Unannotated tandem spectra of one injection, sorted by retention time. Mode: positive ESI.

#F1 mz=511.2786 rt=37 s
strong (>30%): 97.0749 511.2792
medium (5-30%): 453.1750
weak (<5%): 285.1456 412.3251 415.2202 440.3218 451.0679 476.2252 476.3414

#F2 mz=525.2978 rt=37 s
strong (>30%): 111.0908 525.2939
medium (5-30%): 415.2083
weak (<5%): 119.0855 135.0789 301.1390 331.1238 437.1828 443.2115 459.1725

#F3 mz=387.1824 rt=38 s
strong (>30%): 105.0697 387.1841
medium (5-30%): 121.0637 175.0153 267.1226 331.1306
weak (<5%): 93.0695 129.0539 281.1028 369.1703

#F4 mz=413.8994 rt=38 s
strong (>30%): 119.0848 337.2307 397.1913
medium (5-30%): 69.0355 88.1098 133.0612 134.0701 221.1189 397.0544

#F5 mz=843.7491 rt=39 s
strong (>30%): 415.2125 432.2414 453.1686 455.1678
medium (5-30%): 415.2413 416.2325 429.2238 429.2837 437.1822 437.2025

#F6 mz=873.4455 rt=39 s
strong (>30%): 415.2139 459.1766 459.2494
medium (5-30%): 416.2165 432.2394 433.2433 437.1956 441.2136 442.2122 458.2359

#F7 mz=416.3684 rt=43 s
strong (>30%): 119.0857 120.0890
medium (5-30%): 135.0805 136.0837 282.1425
weak (<5%): 91.0548 107.0858 133.0648 281.1400 398.2069

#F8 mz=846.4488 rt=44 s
strong (>30%): 415.2123 432.2387
medium (5-30%): 119.0854 135.0805 281.1391 397.2027 846.4449
weak (<5%): 295.1187 413.8961 430.8673

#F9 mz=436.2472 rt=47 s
strong (>30%): 419.2248
medium (5-30%): 119.0858 120.0882 121.0920 135.0796 136.0826 197.0802 401.2331
weak (<5%): 137.0867 284.1502

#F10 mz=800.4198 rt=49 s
strong (>30%): 369.1826 386.2080 415.2137
medium (5-30%): 119.0856 281.1385 313.1204 432.2392 800.4175
weak (<5%): 135.0787 397.2029

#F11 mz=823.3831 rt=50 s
strong (>30%): 437.1945 823.3840
medium (5-30%): 409.1747
weak (<5%): 438.1955 439.2013

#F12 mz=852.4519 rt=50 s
strong (>30%): 437.1938 438.1984
weak (<5%): 435.8067 436.8076

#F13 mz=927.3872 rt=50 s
strong (>30%): 513.1819 867.3666 927.3831
medium (5-30%): 453.1619
weak (<5%): 379.1064 437.1953 513.2503

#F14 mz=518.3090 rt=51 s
strong (>30%): 415.2120 501.2878
medium (5-30%): 119.0856 135.0805 184.0729 281.1373
weak (<5%): 103.0869 104.0704 165.0769 297.1353

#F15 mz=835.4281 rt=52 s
strong (>30%): 421.2185 437.1955 835.4169
weak (<5%): 287.1481 419.1850 420.1923 421.1681 451.2128

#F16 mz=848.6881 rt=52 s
strong (>30%): 415.2129 416.2173 417.2198 433.2436
medium (5-30%): 119.0857 281.1385 282.1430 432.2387 434.2461
weak (<5%): 120.0890

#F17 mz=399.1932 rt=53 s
strong (>30%): 343.1328 399.1955
medium (5-30%): 119.0854 283.1094 287.0683
weak (<5%): 83.0495 227.0435 227.0565 235.1485 338.9705

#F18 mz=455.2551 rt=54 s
strong (>30%): 455.2567
medium (5-30%): 59.0623
weak (<5%): 119.0854 240.1470 453.7235

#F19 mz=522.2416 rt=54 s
strong (>30%): 393.0868 449.1504
medium (5-30%): 337.0258 505.2201 522.2440
weak (<5%): 260.9913 385.1628 437.2001 460.1820 466.1797

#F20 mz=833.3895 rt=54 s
strong (>30%): 419.1845 833.3986
medium (5-30%): 437.1987
weak (<5%): 415.2188 416.2195 421.2139 435.1826 465.2334 773.3796

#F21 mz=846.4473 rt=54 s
strong (>30%): 415.2133 432.2397
medium (5-30%): 119.0853 281.1385 846.4478
weak (<5%): 135.0799 295.1176 397.1999

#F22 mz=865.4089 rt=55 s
strong (>30%): 437.1966 451.2104 865.4163
medium (5-30%): 433.1802 451.1585 453.1766
weak (<5%): 415.2140 416.2266 434.1683 481.2380

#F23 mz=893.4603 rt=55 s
strong (>30%): 479.2425 893.4492
medium (5-30%): 437.1932
weak (<5%): 419.1931

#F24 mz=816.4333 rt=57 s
strong (>30%): 251.1276 385.2020 415.2122 432.2394 816.4338
medium (5-30%): 119.0854 133.0643 281.1389 402.2264 419.1825

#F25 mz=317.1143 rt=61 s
strong (>30%): 282.2511 300.2602
medium (5-30%): 246.2327 254.2500 256.9639 257.1926 264.2393 281.2458 299.2618 317.1145

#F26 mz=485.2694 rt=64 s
strong (>30%): 485.2659
medium (5-30%): 59.0622 71.0639 88.1141 89.1142 327.2108 328.1955 425.2133 468.3623
weak (<5%): 328.2171

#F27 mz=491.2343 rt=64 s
strong (>30%): 432.2197 491.2348
medium (5-30%): 59.0626 431.2194 437.3404
weak (<5%): 279.1191 308.8983 384.9037 435.1766 473.3740

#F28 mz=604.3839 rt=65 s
strong (>30%): 604.3771
medium (5-30%): 177.1246 207.1016 263.1657 441.3270 475.2392 546.3481
weak (<5%): 185.0786 505.2191 587.3725

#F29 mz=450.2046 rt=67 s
strong (>30%): 433.1733 450.1982
medium (5-30%): 59.0630 119.0858 377.0826 397.3123 409.1696 415.3202
weak (<5%): 147.0208 299.1220

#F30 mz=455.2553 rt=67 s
strong (>30%): 59.0619 455.2542
weak (<5%): 337.2050 402.3221 438.3592

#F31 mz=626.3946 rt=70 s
strong (>30%): 568.3408
medium (5-30%): 184.0727 550.3295 626.3953
weak (<5%): 104.1067

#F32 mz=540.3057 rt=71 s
strong (>30%): 540.3063
medium (5-30%): 481.2347 482.3209
weak (<5%): 104.1070 146.9827 184.0725 299.2538 385.2733 464.3165 479.1883

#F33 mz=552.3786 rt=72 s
strong (>30%): 494.3267
medium (5-30%): 184.0731 476.3149 552.3727
weak (<5%): 104.1083

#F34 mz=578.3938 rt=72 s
strong (>30%): 520.3417
medium (5-30%): 184.0727 566.3246 578.3969
weak (<5%): 502.3298 507.2544 531.2510

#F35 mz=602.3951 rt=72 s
strong (>30%): 544.3418
medium (5-30%): 184.0730 526.3293 602.3970
weak (<5%): 104.1068

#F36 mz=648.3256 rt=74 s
strong (>30%): 507.2551 566.3238 648.3203
medium (5-30%): 485.2022 588.2927 588.3184
weak (<5%): 104.1052 512.1810 520.3344 586.2214

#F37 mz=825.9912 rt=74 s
strong (>30%): 542.3262 566.3220 590.3268 825.9794
medium (5-30%): 483.2510 507.2440 520.3402 531.2626 544.3463 568.3385

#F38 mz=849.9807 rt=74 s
strong (>30%): 566.3249 590.3224 849.9861
medium (5-30%): 507.2482 531.2512 542.3173 568.3494 590.3675 591.3290
weak (<5%): 483.2627

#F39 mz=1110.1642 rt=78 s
strong (>30%): 566.3233 590.3255 1110.1477
medium (5-30%): 531.2490 542.3234 543.3269 567.3257 591.3267 1085.6637 1086.6686

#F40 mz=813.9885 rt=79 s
strong (>30%): 542.3234 566.3229 813.9797
medium (5-30%): 104.1060 483.2529 507.2491 520.3391 543.3233 544.3439 568.3438

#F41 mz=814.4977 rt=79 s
strong (>30%): 520.3455 542.3245 543.3276 544.3392 566.3238
medium (5-30%): 483.2451 507.2470 521.3457 545.3491 567.3246

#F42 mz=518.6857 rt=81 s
strong (>30%): 313.2715 459.2494
medium (5-30%): 104.1085 146.9807 184.0727 455.1906 500.3251 502.3470
weak (<5%): 496.3549 516.6625

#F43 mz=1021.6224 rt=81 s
strong (>30%): 520.3422 1021.6302
medium (5-30%): 496.3441 544.3417
weak (<5%): 184.0718 502.3360

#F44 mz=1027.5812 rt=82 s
strong (>30%): 526.2953 1027.5957
medium (5-30%): 502.2956
weak (<5%): 361.2728 385.2715 484.2802 508.2834 508.3415 520.3410 526.3540

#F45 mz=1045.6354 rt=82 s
strong (>30%): 520.3420 544.3420 1045.6360
weak (<5%): 184.0735 502.3296 526.3420 543.3311 568.3435

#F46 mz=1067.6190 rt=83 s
strong (>30%): 542.3232 566.3223
medium (5-30%): 520.3398 521.3442
weak (<5%): 483.2501 507.2460 522.3408 545.3488 546.3446 547.3493

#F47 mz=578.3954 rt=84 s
strong (>30%): 520.3417
medium (5-30%): 184.0731 502.3312 578.3965
weak (<5%): 104.1071

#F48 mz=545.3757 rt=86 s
strong (>30%): 184.0725 527.3344
medium (5-30%): 104.1065 105.1095 185.0756 543.6105
weak (<5%): 86.0965 124.9986 258.1100 486.2592

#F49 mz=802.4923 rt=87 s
strong (>30%): 542.3229 543.3245
medium (5-30%): 483.2494 507.2479 518.3251 519.3306 520.3439 544.3442 566.3229 567.3312

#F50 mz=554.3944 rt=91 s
strong (>30%): 496.3413
medium (5-30%): 184.0730 478.3314 554.3956
weak (<5%): 104.1073

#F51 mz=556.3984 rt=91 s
strong (>30%): 371.2295 498.3484
medium (5-30%): 89.0597 133.0854 177.1114 184.0721 497.3438 526.3060 539.4183
weak (<5%): 480.3373

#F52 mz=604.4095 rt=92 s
strong (>30%): 546.3574
medium (5-30%): 184.0715 528.3454 604.4133
weak (<5%): 104.1069

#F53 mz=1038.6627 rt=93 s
strong (>30%): 1038.6609
medium (5-30%): 518.3234 1013.6589
weak (<5%): 459.2417 496.3392 519.3226 542.3190 543.3244 568.3385 1014.6738

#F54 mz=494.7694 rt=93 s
strong (>30%): 184.0756
medium (5-30%): 86.0975 104.1043 125.0014 130.0601 311.2534

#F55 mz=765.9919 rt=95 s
strong (>30%): 518.3239 765.9861
medium (5-30%): 459.2495 519.3273
weak (<5%): 104.1073 460.2510

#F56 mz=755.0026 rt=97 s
strong (>30%): 496.3423 518.3245
medium (5-30%): 459.2517 754.9955
weak (<5%): 104.1070 184.0723 478.3305 497.3466 519.3264

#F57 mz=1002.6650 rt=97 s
strong (>30%): 991.6774 1002.6655
medium (5-30%): 496.3417 518.3235 992.6802
weak (<5%): 459.2497 478.3347 497.3476 599.4438

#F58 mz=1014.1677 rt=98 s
strong (>30%): 518.3235 519.3267 1014.1635
medium (5-30%): 459.2493 460.2520

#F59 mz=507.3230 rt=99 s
strong (>30%): 459.2491 496.3421
medium (5-30%): 104.1069 184.0735 478.3322 507.3287
weak (<5%): 146.9819 313.2764 462.2859 497.3493

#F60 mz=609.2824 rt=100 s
strong (>30%): 522.3578 609.2858
medium (5-30%): 104.1072 184.0729 478.3351 493.2368 549.2634
weak (<5%): 434.1630 490.1894 504.3478

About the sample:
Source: Mus musculus
Study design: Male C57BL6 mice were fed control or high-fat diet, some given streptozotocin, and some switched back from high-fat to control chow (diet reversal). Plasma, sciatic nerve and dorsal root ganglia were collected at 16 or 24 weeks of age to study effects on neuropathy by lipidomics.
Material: plasma
Time: 24 weeks of age
Strain: C57BL/6
Treatment: control diet
Study: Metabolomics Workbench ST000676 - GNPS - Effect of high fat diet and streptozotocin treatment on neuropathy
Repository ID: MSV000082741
